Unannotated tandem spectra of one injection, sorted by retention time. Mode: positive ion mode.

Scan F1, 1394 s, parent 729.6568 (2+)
```
{384.3252, 100};
{412.3575, 59};
{105.0698, 53};
{401.3529, 44};
{386.3414, 30};
{131.0853, 29};
{385.3292, 25};
{429.3847, 23};
{117.0699, 22};
{355.2975, 14}
```

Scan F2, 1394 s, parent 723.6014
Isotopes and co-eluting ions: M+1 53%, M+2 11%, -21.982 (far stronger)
```
{723.5999, 100};
{495.2664, 3};
{59.0606, 3};
{95.0233, 2};
{59.0490, 2};
{214.9055, 2};
{89.0510, 2}
```

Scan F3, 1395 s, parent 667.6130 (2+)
```
{386.3408, 100};
{105.0697, 75};
{100.1119, 61};
{384.3262, 55};
{649.6520, 49};
{384.4013, 40};
{383.3940, 35};
{382.3858, 35};
{385.4044, 29};
{131.0854, 19}
```

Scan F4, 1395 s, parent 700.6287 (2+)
```
{143.0160, 100};
{55.0180, 53};
{105.0697, 42};
{386.3409, 30};
{115.0214, 27};
{384.3253, 26};
{89.0053, 25};
{385.3296, 15};
{401.3535, 12};
{73.0283, 11}
```

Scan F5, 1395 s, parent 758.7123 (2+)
```
{74.0963, 100};
{414.3719, 73};
{384.3259, 61};
{105.0698, 33};
{401.3508, 32};
{386.3416, 22};
{431.3989, 17};
{131.0854, 13};
{412.3567, 9};
{58.0653, 9}
```

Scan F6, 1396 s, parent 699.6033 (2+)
```
{384.3252, 100};
{105.0698, 75};
{382.3105, 38};
{401.3518, 37};
{399.3366, 33};
{131.0857, 25};
{400.3611, 22};
{122.0962, 18};
{117.0698, 18};
{417.3471, 15}
```

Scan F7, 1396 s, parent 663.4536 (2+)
```
{495.2658, 100};
{381.3825, 62};
{439.2025, 55};
{100.1119, 38};
{551.3290, 33};
{383.1403, 20};
{645.6241, 18};
{364.3558, 12};
{607.3884, 9};
{117.1384, 9}
```

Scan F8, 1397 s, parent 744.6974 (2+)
```
{386.3410, 100};
{384.3251, 73};
{105.0697, 53};
{401.3518, 39};
{403.3675, 26};
{60.0809, 19};
{131.0856, 12};
{117.0697, 12};
{355.3000, 11};
{667.6110, 9}
```

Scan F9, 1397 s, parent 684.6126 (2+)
```
{385.3285, 100};
{384.3253, 73};
{105.0698, 59};
{383.3902, 49};
{648.6380, 47};
{382.3869, 43};
{100.1119, 37};
{131.0853, 29};
{402.3535, 28};
{117.0697, 26}
```

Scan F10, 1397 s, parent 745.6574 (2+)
```
{384.3256, 100};
{401.3525, 56};
{386.3402, 47};
{387.3445, 45};
{105.0698, 43};
{385.3290, 36};
{402.3551, 19};
{131.0855, 16};
{665.5933, 14};
{404.3698, 14}
```

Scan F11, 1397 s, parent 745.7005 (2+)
```
{384.3258, 100};
{401.3534, 80};
{387.3443, 67};
{105.0698, 55};
{386.3418, 51};
{385.3292, 43};
{402.3555, 25};
{131.0850, 22};
{665.5980, 21};
{355.2993, 19}
```

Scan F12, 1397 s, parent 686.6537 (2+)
```
{387.3442, 100};
{386.3409, 89};
{105.0697, 76};
{385.3286, 54};
{384.3251, 39};
{402.3552, 20};
{404.3714, 16};
{106.0730, 14};
{131.0853, 14};
{403.3664, 13}
```

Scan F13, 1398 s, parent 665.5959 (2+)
```
{383.3988, 100};
{381.3833, 95};
{100.1119, 94};
{647.6434, 64};
{364.3565, 22};
{366.3723, 21};
{117.1385, 19};
{83.0855, 5};
{384.3239, 4}
```

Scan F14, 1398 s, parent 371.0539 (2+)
```
{195.0358, 100};
{116.9678, 48};
{129.0545, 19};
{111.0440, 10};
{101.0595, 9};
{147.0652, 8};
{268.9491, 7};
{71.0854, 5};
{118.9838, 4};
{310.9969, 4}
```

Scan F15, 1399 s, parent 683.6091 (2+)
```
{647.6350, 100};
{384.3254, 98};
{382.3866, 94};
{383.3898, 68};
{100.1120, 61};
{381.3835, 40};
{105.0697, 33};
{401.3518, 31};
{131.0854, 25};
{365.3604, 22}
```

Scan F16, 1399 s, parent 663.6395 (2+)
```
{495.2650, 100};
{381.3833, 65};
{439.2021, 50};
{551.3289, 39};
{100.1120, 39};
{645.6282, 25};
{364.3570, 16};
{383.1404, 15};
{607.3858, 10};
{57.0700, 7}
```

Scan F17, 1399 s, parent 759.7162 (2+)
```
{59.0605, 100};
{74.0963, 85};
{105.0699, 36};
{414.3720, 34};
{384.3251, 32};
{415.3740, 32};
{385.3281, 29};
{402.3567, 13};
{387.3448, 10};
{117.0701, 10}
```

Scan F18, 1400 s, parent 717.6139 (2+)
```
{384.3253, 100};
{105.0698, 99};
{387.3448, 39};
{401.3519, 35};
{417.3477, 33};
{386.3423, 33};
{372.3253, 29};
{385.3296, 27};
{131.0855, 23};
{399.3356, 21}
```

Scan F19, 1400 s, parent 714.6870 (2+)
```
{386.3413, 100};
{105.0698, 61};
{415.3749, 18};
{403.3672, 18};
{414.3724, 12};
{384.3265, 11};
{385.3297, 10};
{122.0962, 7};
{131.0854, 5}
```

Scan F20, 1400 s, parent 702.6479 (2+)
```
{385.3286, 100};
{384.3256, 72};
{402.3553, 44};
{105.0698, 41};
{401.3524, 34};
{131.0853, 25};
{117.0698, 20};
{358.3099, 15};
{356.3018, 14};
{355.2984, 14}
```

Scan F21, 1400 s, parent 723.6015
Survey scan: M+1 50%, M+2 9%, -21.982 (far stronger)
```
{723.5996, 100};
{91.9978, 4};
{59.0494, 4};
{59.0606, 3};
{57.0336, 2};
{452.8092, 2};
{517.3235, 2};
{121.0154, 2}
```

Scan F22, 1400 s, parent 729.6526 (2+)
```
{384.3253, 100};
{412.3568, 71};
{105.0697, 56};
{401.3522, 45};
{386.3411, 38};
{131.0851, 34};
{429.3841, 33};
{385.3294, 31};
{117.0697, 25};
{355.2985, 15}
```

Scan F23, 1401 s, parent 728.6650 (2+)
```
{384.3257, 100};
{401.3524, 50};
{105.0696, 31};
{386.3412, 29};
{355.3006, 16};
{131.0855, 14};
{117.0697, 12};
{665.5935, 11};
{403.3649, 8};
{382.3894, 7}
```

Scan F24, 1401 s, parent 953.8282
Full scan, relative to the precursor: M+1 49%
```
{606.5426, 100};
{81.0697, 89};
{654.5436, 77};
{95.0854, 73};
{109.1010, 65};
{83.0854, 55};
{265.2527, 51};
{712.4641, 51};
{905.5057, 50};
{684.7655, 49}
```

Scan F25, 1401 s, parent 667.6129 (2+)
```
{386.3414, 100};
{105.0698, 95};
{100.1121, 57};
{384.3263, 53};
{649.6503, 53};
{383.3938, 38};
{382.3864, 35};
{384.4008, 32};
{385.4052, 25};
{101.1154, 20}
```

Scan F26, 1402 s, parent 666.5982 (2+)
```
{100.1119, 100};
{648.6471, 86};
{382.3864, 70};
{384.4022, 68};
{383.3989, 50};
{381.3836, 49};
{117.1384, 21};
{367.3756, 16};
{365.3599, 16};
{101.1152, 14}
```

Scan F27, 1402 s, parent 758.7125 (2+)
```
{74.0963, 100};
{414.3724, 72};
{384.3259, 65};
{105.0697, 37};
{401.3533, 32};
{386.3403, 22};
{431.3977, 14};
{117.0701, 10};
{131.0854, 10};
{58.0652, 9}
```

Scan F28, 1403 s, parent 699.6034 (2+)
```
{384.3254, 100};
{105.0698, 90};
{399.3366, 33};
{401.3523, 32};
{382.3097, 32};
{400.3565, 22};
{117.0699, 21};
{131.0855, 20};
{417.3451, 18};
{663.5840, 14}
```

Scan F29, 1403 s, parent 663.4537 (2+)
```
{495.2654, 100};
{381.3835, 61};
{439.2025, 48};
{551.3294, 38};
{100.1120, 33};
{645.6263, 17};
{383.1400, 17};
{364.3573, 12};
{607.3878, 11};
{57.0701, 8}
```

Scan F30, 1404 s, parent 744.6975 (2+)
```
{386.3414, 100};
{384.3258, 77};
{105.0698, 52};
{401.3521, 35};
{403.3676, 23};
{60.0809, 16};
{131.0853, 14};
{59.0605, 12};
{117.0697, 11};
{122.0966, 10}
```

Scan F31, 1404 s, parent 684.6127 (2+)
```
{385.3296, 100};
{384.3256, 75};
{105.0699, 61};
{382.3859, 48};
{648.6400, 42};
{383.3890, 39};
{100.1120, 35};
{402.3564, 34};
{131.0855, 33};
{386.3409, 26}
```

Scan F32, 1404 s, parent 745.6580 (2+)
```
{384.3257, 100};
{401.3529, 65};
{105.0699, 48};
{387.3440, 48};
{386.3412, 46};
{385.3286, 41};
{402.3562, 18};
{131.0853, 18};
{355.2983, 17};
{665.5936, 15}
```

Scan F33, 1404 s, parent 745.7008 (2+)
```
{384.3257, 100};
{401.3534, 58};
{105.0699, 53};
{387.3444, 49};
{386.3415, 38};
{385.3285, 32};
{131.0853, 20};
{402.3554, 18};
{665.5987, 17};
{355.2996, 17}
```

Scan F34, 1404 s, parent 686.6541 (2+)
```
{387.3447, 100};
{386.3411, 93};
{105.0698, 90};
{385.3288, 55};
{384.3256, 41};
{106.0732, 18};
{131.0854, 18};
{402.3555, 16};
{117.0698, 15};
{404.3711, 14}
```

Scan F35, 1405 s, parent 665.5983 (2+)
```
{100.1120, 100};
{381.3835, 94};
{383.3990, 88};
{647.6443, 51};
{364.3568, 23};
{366.3720, 22};
{117.1385, 20};
{83.0856, 5}
```

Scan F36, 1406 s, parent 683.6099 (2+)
```
{647.6348, 100};
{384.3256, 90};
{382.3864, 87};
{100.1120, 62};
{383.3893, 57};
{381.3827, 43};
{401.3528, 36};
{105.0697, 30};
{131.0856, 22};
{365.3597, 21}
```

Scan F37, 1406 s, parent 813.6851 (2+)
```
{170.4776, 100};
{639.4540, 96};
{439.1346, 96};
{170.1896, 86};
{262.4493, 84};
{133.8383, 81};
{65.4147, 77};
{65.8769, 71};
{59.1416, 68}
```

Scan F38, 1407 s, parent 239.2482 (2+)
```
{239.2477, 100};
{157.1698, 9};
{89.0595, 4};
{116.9679, 2};
{197.0420, 2};
{133.0855, 1};
{101.1074, 1};
{174.3568, 1};
{117.9711, 1};
{89.6562, 1}
```

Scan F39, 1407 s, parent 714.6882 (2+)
```
{386.3412, 100};
{105.0697, 58};
{415.3760, 17};
{403.3670, 16};
{414.3733, 16};
{384.3265, 10};
{385.3299, 9};
{122.0963, 6}
```

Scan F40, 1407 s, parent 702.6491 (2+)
```
{385.3289, 100};
{384.3255, 79};
{402.3554, 45};
{401.3522, 35};
{105.0698, 33};
{131.0854, 22};
{358.3102, 16};
{117.0697, 16};
{356.3019, 14};
{666.6036, 13}
```

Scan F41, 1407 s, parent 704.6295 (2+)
```
{385.3292, 100};
{386.3322, 90};
{704.6356, 67};
{387.3354, 48};
{105.0699, 43};
{384.3265, 41};
{403.3581, 39};
{402.3552, 38};
{359.3121, 35};
{131.0856, 31}
```

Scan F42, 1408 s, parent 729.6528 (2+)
```
{384.3255, 100};
{412.3568, 55};
{105.0698, 55};
{401.3525, 48};
{386.3416, 40};
{131.0853, 32};
{385.3292, 27};
{117.0698, 27};
{429.3821, 23};
{402.3550, 16}
```

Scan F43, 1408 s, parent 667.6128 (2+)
```
{386.3413, 100};
{105.0698, 97};
{100.1119, 61};
{649.6530, 50};
{384.3269, 45};
{383.3930, 40};
{384.4006, 35};
{382.3870, 32};
{385.4049, 27};
{131.0855, 21}
```

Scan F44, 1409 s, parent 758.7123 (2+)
```
{74.0963, 100};
{414.3721, 71};
{384.3256, 59};
{105.0697, 45};
{401.3522, 22};
{431.3987, 16};
{386.3411, 13};
{131.0856, 12};
{58.0653, 10};
{355.2988, 9}
```

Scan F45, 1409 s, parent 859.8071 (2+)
```
{560.5209, 100};
{588.5555, 82};
{83.0855, 48};
{195.0363, 43};
{95.0851, 38};
{578.5123, 38};
{81.0700, 38};
{97.1012, 37};
{135.1165, 36};
{121.1014, 28}
```

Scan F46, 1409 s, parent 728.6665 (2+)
```
{384.3250, 100};
{401.3517, 47};
{105.0699, 36};
{386.3404, 28};
{355.2993, 13};
{117.0697, 12};
{131.0854, 12};
{145.1008, 8};
{665.5981, 7};
{382.3852, 6}
```

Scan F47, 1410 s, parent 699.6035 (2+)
```
{384.3252, 100};
{105.0698, 92};
{401.3528, 48};
{382.3098, 28};
{399.3365, 26};
{131.0860, 24};
{417.3437, 24};
{122.0962, 22};
{400.3580, 22};
{355.2989, 19}
```

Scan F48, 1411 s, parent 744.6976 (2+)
```
{386.3412, 100};
{384.3256, 76};
{105.0698, 50};
{401.3522, 35};
{403.3684, 23};
{355.2992, 14};
{60.0810, 13};
{59.0604, 10};
{131.0853, 10};
{117.0696, 9}
```

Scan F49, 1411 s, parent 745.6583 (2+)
```
{384.3258, 100};
{401.3522, 62};
{105.0698, 48};
{386.3424, 39};
{387.3449, 39};
{385.3287, 33};
{131.0854, 20};
{402.3548, 17};
{355.2972, 16};
{117.0698, 15}
```

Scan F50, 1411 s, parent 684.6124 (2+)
```
{385.3294, 100};
{384.3258, 75};
{105.0697, 59};
{648.6384, 52};
{383.3903, 39};
{131.0854, 35};
{100.1119, 30};
{382.3886, 29};
{402.3554, 26};
{117.0694, 23}
```

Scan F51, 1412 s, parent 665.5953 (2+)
```
{381.3833, 100};
{100.1120, 100};
{383.3991, 97};
{647.6442, 67};
{364.3569, 25};
{366.3727, 25};
{117.1386, 21};
{83.0855, 5}
```

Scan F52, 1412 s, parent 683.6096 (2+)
```
{384.3257, 100};
{647.6356, 84};
{382.3865, 76};
{383.3896, 59};
{100.1120, 57};
{381.3836, 41};
{401.3523, 33};
{105.0699, 31};
{365.3606, 20};
{131.0854, 20}
```

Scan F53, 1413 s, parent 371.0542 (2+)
```
{195.0361, 100};
{116.9679, 49};
{129.0544, 17};
{111.0440, 11};
{101.0596, 8};
{147.0651, 7};
{268.9500, 7};
{310.9966, 6};
{71.0855, 5};
{329.0064, 5}
```

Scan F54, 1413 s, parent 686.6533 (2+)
```
{387.3447, 100};
{386.3413, 88};
{105.0698, 84};
{385.3289, 47};
{384.3255, 35};
{131.0856, 16};
{106.0731, 16};
{402.3558, 15};
{403.3688, 13};
{404.3702, 12}
```

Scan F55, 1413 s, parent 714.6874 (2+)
```
{386.3411, 100};
{105.0698, 53};
{415.3764, 18};
{403.3674, 16};
{414.3730, 15};
{384.3262, 9};
{385.3286, 8};
{122.0961, 6};
{401.3510, 4};
{131.0855, 4}
```

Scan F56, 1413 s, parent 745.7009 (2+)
```
{384.3257, 100};
{401.3521, 63};
{105.0698, 47};
{387.3451, 42};
{386.3422, 30};
{385.3286, 30};
{355.2983, 18};
{131.0855, 17};
{665.6028, 16};
{403.3678, 13}
```

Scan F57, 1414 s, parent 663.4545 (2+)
```
{495.2661, 100};
{381.3838, 72};
{439.2034, 64};
{551.3295, 39};
{100.1120, 38};
{383.1385, 25};
{645.6269, 20};
{364.3567, 14};
{607.3885, 12};
{57.0701, 6}
```

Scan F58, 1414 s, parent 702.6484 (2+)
```
{385.3289, 100};
{384.3256, 82};
{402.3556, 43};
{105.0698, 38};
{401.3526, 36};
{131.0854, 24};
{117.0698, 18};
{358.3100, 17};
{356.3022, 14};
{666.6003, 12}
```

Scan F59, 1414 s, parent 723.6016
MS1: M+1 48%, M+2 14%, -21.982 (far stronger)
```
{723.6004, 100};
{91.9986, 4};
{59.0604, 3};
{59.0493, 2};
{495.2672, 2};
{351.1119, 2};
{534.1480, 2};
{649.3608, 2};
{107.0480, 2};
{417.1060, 2}
```

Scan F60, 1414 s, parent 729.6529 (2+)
```
{384.3254, 100};
{412.3564, 71};
{105.0698, 54};
{401.3518, 41};
{386.3412, 37};
{131.0854, 34};
{385.3289, 30};
{117.0697, 26};
{429.3833, 24};
{355.2982, 13}
```

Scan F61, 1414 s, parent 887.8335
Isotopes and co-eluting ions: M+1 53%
```
{588.5403, 100};
{590.5579, 77};
{95.0855, 69};
{579.4351, 43};
{479.1610, 42};
{83.0854, 37};
{80.0128, 35};
{155.1788, 34};
{64.0270, 31}
```

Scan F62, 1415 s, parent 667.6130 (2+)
```
{105.0698, 100};
{386.3412, 92};
{100.1120, 51};
{649.6524, 49};
{384.3267, 45};
{384.4018, 40};
{383.3921, 33};
{382.3865, 32};
{385.4064, 22};
{101.1153, 18}
```

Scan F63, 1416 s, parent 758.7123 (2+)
```
{74.0964, 100};
{414.3729, 73};
{384.3257, 58};
{105.0697, 42};
{401.3533, 30};
{386.3413, 19};
{431.3992, 15};
{117.0699, 9};
{355.2993, 8};
{58.0653, 8}
```

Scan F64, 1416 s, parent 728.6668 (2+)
```
{384.3255, 100};
{401.3521, 50};
{105.0698, 30};
{386.3409, 29};
{355.2987, 12};
{665.5976, 10};
{131.0854, 9};
{145.1014, 9};
{117.0697, 7};
{647.6321, 7}
```

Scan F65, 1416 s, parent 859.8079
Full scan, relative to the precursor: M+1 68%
```
{588.5538, 100};
{195.0360, 83};
{560.5209, 71};
{116.9680, 64};
{95.0857, 60};
{81.0697, 48};
{83.0853, 44};
{121.1016, 42};
{69.0697, 40};
{97.1011, 40}
```

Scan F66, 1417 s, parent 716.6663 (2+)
```
{386.3412, 100};
{384.3255, 81};
{105.0697, 60};
{401.3517, 29};
{403.3693, 23};
{358.3092, 17};
{131.0850, 12};
{117.0698, 11};
{387.3440, 10};
{355.2990, 9}
```

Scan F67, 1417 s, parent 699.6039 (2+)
```
{384.3250, 100};
{105.0698, 85};
{401.3516, 30};
{131.0856, 27};
{382.3109, 26};
{399.3356, 26};
{400.3614, 24};
{117.0696, 18};
{355.2974, 16};
{417.3476, 15}
```

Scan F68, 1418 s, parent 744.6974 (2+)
```
{386.3410, 100};
{384.3253, 78};
{105.0698, 51};
{401.3519, 36};
{403.3680, 28};
{131.0855, 18};
{60.0810, 11};
{382.3102, 10};
{59.0606, 10};
{355.2983, 9}
```

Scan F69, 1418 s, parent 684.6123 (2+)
```
{385.3287, 100};
{384.3253, 82};
{648.6372, 59};
{105.0698, 58};
{382.3864, 41};
{383.3885, 39};
{100.1120, 33};
{402.3551, 30};
{131.0855, 30};
{401.3539, 29}
```

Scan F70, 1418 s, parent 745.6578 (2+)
```
{384.3257, 100};
{401.3532, 53};
{387.3448, 43};
{105.0700, 36};
{386.3405, 31};
{385.3293, 30};
{665.5967, 15};
{131.0855, 15};
{355.3002, 14};
{117.0695, 13}
```

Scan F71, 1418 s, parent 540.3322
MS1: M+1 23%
```
{101.0598, 100};
{302.3685, 72};
{160.8781, 69};
{57.9746, 50}
```

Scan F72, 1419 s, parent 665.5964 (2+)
```
{383.3992, 100};
{100.1120, 97};
{381.3835, 95};
{647.6444, 70};
{366.3725, 24};
{364.3569, 22};
{117.1385, 18};
{83.0854, 6}
```

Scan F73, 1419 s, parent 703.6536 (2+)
```
{385.3288, 100};
{386.3319, 62};
{384.3257, 51};
{402.3549, 42};
{105.0698, 41};
{403.3591, 29};
{131.0852, 24};
{401.3516, 19};
{117.0697, 17};
{358.3090, 16}
```

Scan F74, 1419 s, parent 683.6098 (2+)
```
{384.3257, 100};
{647.6354, 93};
{382.3866, 87};
{100.1120, 61};
{383.3900, 57};
{381.3824, 42};
{105.0698, 33};
{401.3525, 32};
{131.0855, 26};
{117.0697, 21}
```

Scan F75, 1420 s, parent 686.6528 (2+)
```
{387.3443, 100};
{386.3409, 92};
{105.0697, 78};
{385.3286, 54};
{384.3249, 39};
{402.3545, 19};
{106.0732, 17};
{131.0853, 16};
{404.3701, 14};
{117.0696, 13}
```

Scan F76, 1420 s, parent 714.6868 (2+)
```
{386.3412, 100};
{105.0697, 54};
{403.3677, 15};
{415.3753, 15};
{414.3728, 13};
{384.3257, 12};
{385.3280, 7};
{122.0963, 6};
{131.0855, 6};
{401.3517, 4}
```

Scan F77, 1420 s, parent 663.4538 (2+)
```
{495.2661, 100};
{381.3834, 68};
{439.2035, 48};
{551.3278, 40};
{100.1120, 39};
{383.1398, 20};
{364.3567, 19};
{645.6287, 19};
{607.3860, 9};
{117.1386, 9}
```

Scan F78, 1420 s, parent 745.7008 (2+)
```
{384.3252, 100};
{401.3529, 65};
{105.0697, 47};
{386.3412, 38};
{385.3285, 35};
{387.3449, 32};
{131.0853, 19};
{355.2986, 16};
{402.3550, 16};
{665.5982, 15}
```

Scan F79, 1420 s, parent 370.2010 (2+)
```
{370.2007, 100};
{325.3290, 10};
{84.0807, 9};
{328.1542, 9};
{198.1847, 4};
{199.1884, 4};
{86.0597, 3};
{324.3262, 3};
{133.0645, 3};
{352.1911, 2}
```

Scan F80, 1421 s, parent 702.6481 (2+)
```
{385.3287, 100};
{384.3254, 83};
{402.3553, 48};
{105.0697, 41};
{401.3519, 38};
{131.0853, 28};
{117.0697, 19};
{358.3095, 17};
{356.3018, 15};
{355.2989, 14}
```

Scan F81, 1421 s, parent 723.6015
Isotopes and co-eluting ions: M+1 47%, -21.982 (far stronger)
```
{723.5994, 100};
{495.2687, 3};
{59.0493, 3};
{59.0605, 2};
{504.9096, 2};
{383.0980, 2};
{53.9664, 2}
```

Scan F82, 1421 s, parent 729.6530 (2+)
```
{384.3256, 100};
{412.3568, 65};
{105.0698, 59};
{401.3522, 47};
{131.0854, 37};
{386.3415, 36};
{117.0696, 30};
{385.3290, 28};
{429.3823, 27};
{355.2993, 19}
```

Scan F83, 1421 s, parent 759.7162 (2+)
```
{59.0605, 100};
{74.0964, 72};
{384.3257, 35};
{415.3758, 32};
{414.3719, 26};
{105.0699, 23};
{385.3287, 18};
{402.3542, 16};
{401.3515, 14};
{97.0760, 8}
```

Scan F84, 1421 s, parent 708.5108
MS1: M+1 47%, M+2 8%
```
{495.2643, 100};
{551.3290, 57};
{607.3915, 41};
{439.2049, 37};
{380.4636, 7};
{121.0586, 6};
{215.0611, 6};
{87.9914, 6};
{63.8954, 5};
{215.2703, 5}
```

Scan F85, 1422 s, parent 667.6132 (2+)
```
{386.3409, 100};
{105.0698, 99};
{100.1120, 59};
{649.6505, 52};
{384.3258, 50};
{382.3871, 44};
{383.3929, 40};
{384.4013, 39};
{385.4051, 27};
{131.0856, 20}
```

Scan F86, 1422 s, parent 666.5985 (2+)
```
{100.1119, 100};
{648.6473, 83};
{384.4020, 66};
{382.3863, 64};
{381.3835, 56};
{383.3992, 50};
{117.1383, 20};
{101.1153, 16};
{367.3761, 16};
{365.3591, 14}
```

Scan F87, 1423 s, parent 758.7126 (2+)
```
{74.0964, 100};
{414.3718, 60};
{384.3256, 52};
{105.0697, 34};
{401.3514, 24};
{386.3441, 18};
{431.4008, 14};
{117.0698, 10};
{58.0653, 8};
{355.2972, 7}
```

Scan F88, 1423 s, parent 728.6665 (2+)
```
{384.3258, 100};
{401.3513, 43};
{105.0698, 29};
{386.3412, 26};
{355.3004, 16};
{131.0852, 16};
{117.0697, 9};
{665.5947, 8};
{647.6365, 7};
{367.2977, 7}
```

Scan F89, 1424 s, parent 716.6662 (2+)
```
{386.3409, 100};
{384.3254, 65};
{105.0698, 59};
{401.3528, 30};
{403.3669, 24};
{358.3092, 19};
{387.3417, 12};
{131.0852, 12};
{355.2995, 11};
{667.6096, 9}
```

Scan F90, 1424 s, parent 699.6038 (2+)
```
{384.3251, 100};
{105.0698, 63};
{382.3105, 36};
{401.3531, 30};
{399.3368, 29};
{131.0855, 27};
{400.3647, 20};
{417.3456, 20};
{117.0697, 18};
{122.0963, 15}
```

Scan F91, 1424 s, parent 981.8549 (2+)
```
{384.3238, 100};
{81.0698, 59};
{636.5725, 54};
{684.5716, 40};
{262.5688, 40};
{109.1009, 39};
{95.0852, 37};
{136.9839, 36};
{289.1080, 35};
{272.0139, 34}
```

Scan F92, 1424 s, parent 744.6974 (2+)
```
{386.3412, 100};
{384.3255, 86};
{105.0697, 51};
{401.3519, 41};
{403.3681, 26};
{60.0810, 16};
{131.0853, 15};
{117.0697, 12};
{355.2995, 12};
{122.0964, 11}
```

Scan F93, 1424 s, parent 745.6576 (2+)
```
{384.3257, 100};
{401.3522, 57};
{105.0697, 44};
{387.3444, 44};
{385.3292, 31};
{386.3414, 31};
{665.5947, 21};
{402.3546, 17};
{131.0852, 16};
{117.0698, 13}
```

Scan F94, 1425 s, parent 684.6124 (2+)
```
{385.3289, 100};
{384.3256, 69};
{105.0697, 53};
{648.6375, 46};
{382.3864, 42};
{383.3890, 39};
{100.1120, 32};
{131.0855, 28};
{402.3548, 26};
{401.3516, 20}
```

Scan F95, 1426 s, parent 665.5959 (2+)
```
{100.1119, 100};
{383.3989, 96};
{381.3834, 92};
{647.6441, 62};
{366.3718, 23};
{364.3568, 21};
{117.1385, 20};
{83.0855, 6};
{384.3264, 4}
```

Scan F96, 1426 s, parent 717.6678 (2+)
```
{105.0697, 100};
{384.3255, 90};
{387.3445, 44};
{401.3521, 40};
{372.3257, 29};
{385.3289, 26};
{417.3455, 25};
{117.0698, 23};
{386.3397, 22};
{131.0854, 22}
```

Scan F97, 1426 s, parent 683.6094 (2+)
```
{384.3256, 100};
{647.6353, 85};
{382.3865, 85};
{100.1120, 60};
{383.3898, 55};
{381.3834, 38};
{105.0698, 32};
{401.3522, 29};
{131.0854, 25};
{365.3590, 22}
```

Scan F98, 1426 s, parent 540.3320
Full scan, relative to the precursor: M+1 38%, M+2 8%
```
{145.1762, 100};
{133.0660, 100};
{59.0495, 92};
{122.9029, 86}
```

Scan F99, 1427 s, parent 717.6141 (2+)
```
{105.0698, 100};
{384.3256, 99};
{387.3447, 46};
{401.3522, 45};
{372.3251, 33};
{386.3413, 30};
{385.3293, 29};
{417.3453, 27};
{382.3102, 26};
{131.0855, 24}
```

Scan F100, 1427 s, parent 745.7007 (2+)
```
{384.3256, 100};
{401.3525, 67};
{105.0698, 45};
{387.3441, 44};
{385.3289, 31};
{386.3415, 28};
{665.5943, 17};
{131.0853, 17};
{402.3549, 15};
{404.3719, 13}
```

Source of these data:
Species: Homo sapiens
MS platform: Thermo Q Exactive Orbitrap
Strain: A549
Material: lung cancer cells
Method: reversed phase C30, positive mode
Genotype: wild type
Time: 24 hours
Run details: sample source: A549 cell line
Dataset: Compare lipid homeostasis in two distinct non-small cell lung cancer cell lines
